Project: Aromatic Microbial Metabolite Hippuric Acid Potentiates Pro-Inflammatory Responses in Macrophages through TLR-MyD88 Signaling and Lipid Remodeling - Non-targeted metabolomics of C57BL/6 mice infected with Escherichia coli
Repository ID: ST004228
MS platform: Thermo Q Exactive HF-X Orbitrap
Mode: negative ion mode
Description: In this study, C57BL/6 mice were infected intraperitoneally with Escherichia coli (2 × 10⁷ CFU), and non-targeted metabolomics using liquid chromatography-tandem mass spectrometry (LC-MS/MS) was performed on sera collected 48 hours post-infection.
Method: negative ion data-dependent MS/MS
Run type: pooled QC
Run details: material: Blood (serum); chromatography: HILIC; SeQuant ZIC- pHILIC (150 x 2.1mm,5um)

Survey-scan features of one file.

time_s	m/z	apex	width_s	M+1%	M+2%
358	194.9059	1.4e6	12	-	-
358	268.9968	1.2e6	20	-	-
358	182.8405	3.9e5	30	-	-
359	116.0717	3.0e6	6	-	-
360	243.7656	3.6e5	12	-	-
360	140.9193	5.5e6	17	-	-
360	87.0452	1.3e6	5	-	-
360	266.9988	1.3e6	21	-	-
361	116.0717	3.3e6	4	4	-
361	91.0221	2.0e6	21	-	-
362	142.9172	5.7e6	21	-	-
362	178.0722	5.1e6	17	6	-
363	181.8423	1.6e6	33	-	-
364	84.0091	1.8e6	17	-	-
364	115.0764	1.5e6	16	-	-
364	101.0608	1.3e6	34	-	-
365	93.0346	5.1e6	17	-	-
365	264.1091	6.1e5	17	-	-
366	137.1045	5.7e6	23	-	-
366	143.9155	2.0e6	4	-	-
366	169.0983	7.5e5	159	-	-
366	202.1086	5.0e5	18	-	-
366	178.8476	3.4e5	15	-	-
367	105.9894	2.5e6	22	-	-
367	243.7657	4.8e5	7	-	-
368	168.0501	4.8e5	184	-	-
369	116.0717	2.1e6	7	-	-
369	212.0024	6.6e5	6	-	-
369	172.9579	5.5e5	6	-	-
369	301.6834	3.9e5	33	-	-
370	114.9341	8.1e5	16	-	-
370	121.0506	3.1e5	15	-	-
371	270.9462	1.9e6	31	7	93
371	84.0091	1.8e6	7	-	-
372	117.9287	2.0e6	11	-	-
372	151.0261	1.5e6	4	-	-
372	303.6814	4.2e5	32	-	-
373	199.0378	2.2e6	4	-	-
373	115.0765	1.5e6	13	-	-
373	87.0452	1.3e6	16	-	-
373	206.0460	5.4e5	29	12	-
374	143.1077	1.9e6	4	-	-
375	151.0262	4.3e6	4	-	-
376	143.9156	2.5e6	3	-	-
376	106.9437	3.2e5	12	-	-
377	105.9894	2.7e6	12	-	-
377	129.0194	1.3e6	17	-	-
377	102.0560	9.2e5	67	-	-
377	172.9580	8.5e5	4	-	-
377	556.3266	4.1e5	6	-	-
377	409.2366	3.4e5	16	-	-
377	214.0219	3.1e5	5	-	-
378	84.0091	2.1e6	4	-	-
378	143.1077	1.8e6	5	-	-
378	143.9156	1.7e6	3	-	-
378	267.0738	5.5e5	13	12	-
378	100.9856	4.2e5	13	-	-
379	163.0613	1.8e6	4	-	-
379	252.8844	5.5e5	20	-	-
381	89.0245	5.5e6	12	-	-
381	76.9701	1.1e6	30	-	-
381	178.9033	1.0e6	162	-	-
382	84.0091	2.0e6	13	-	-
382	142.9172	1.8e6	7	-	-
383	254.0156	7.5e5	22	7	-
383	232.9504	5.9e5	18	-	-
383	167.0576	5.6e5	180	-	-
383	230.9525	5.5e5	20	-	-
383	137.1045	5.1e6	12	-	-
383	105.9894	2.7e6	11	-	-
383	114.9341	9.0e5	4	-	-
383	214.0220	5.7e5	16	-	-
385	103.0401	1.1e6	47	-	-
386	250.9516	1.2e6	18	5	-
386	152.0295	5.4e5	20	12	-
388	117.9287	2.3e6	16	-	-
389	136.8917	5.4e6	4	-	-
389	138.0197	2.4e6	24	-	-
389	135.8947	1.8e6	4	-	-
389	99.9258	6.1e5	4	-	-
389	245.9839	4.3e5	4	-	-
389	226.0570	4.1e5	12	-	-
389	106.9437	4.1e5	4	-	-
390	172.9580	1.1e6	4	-	-
390	232.9248	3.7e5	7	-	-
391	98.9668	1.1e6	4	-	-
391	128.0353	1.1e6	72	-	-
391	242.9875	5.7e5	13	-	-
391	217.8541	3.4e5	33	-	-
392	96.9698	4.4e6	4	-	-
392	262.9867	2.2e6	11	4	3
392	216.8539	1.7e6	32	-	-
392	244.9855	5.8e5	15	-	-
392	294.8313	4.9e5	22	-	-
392	105.9894	2.6e6	8	-	-
392	113.0244	3.2e5	20	-	-
393	93.0346	4.5e6	5	-	-
393	115.0765	1.4e6	6	-	-
393	101.0244	6.7e5	30	-	-
394	157.1234	1.8e6	7	-	-
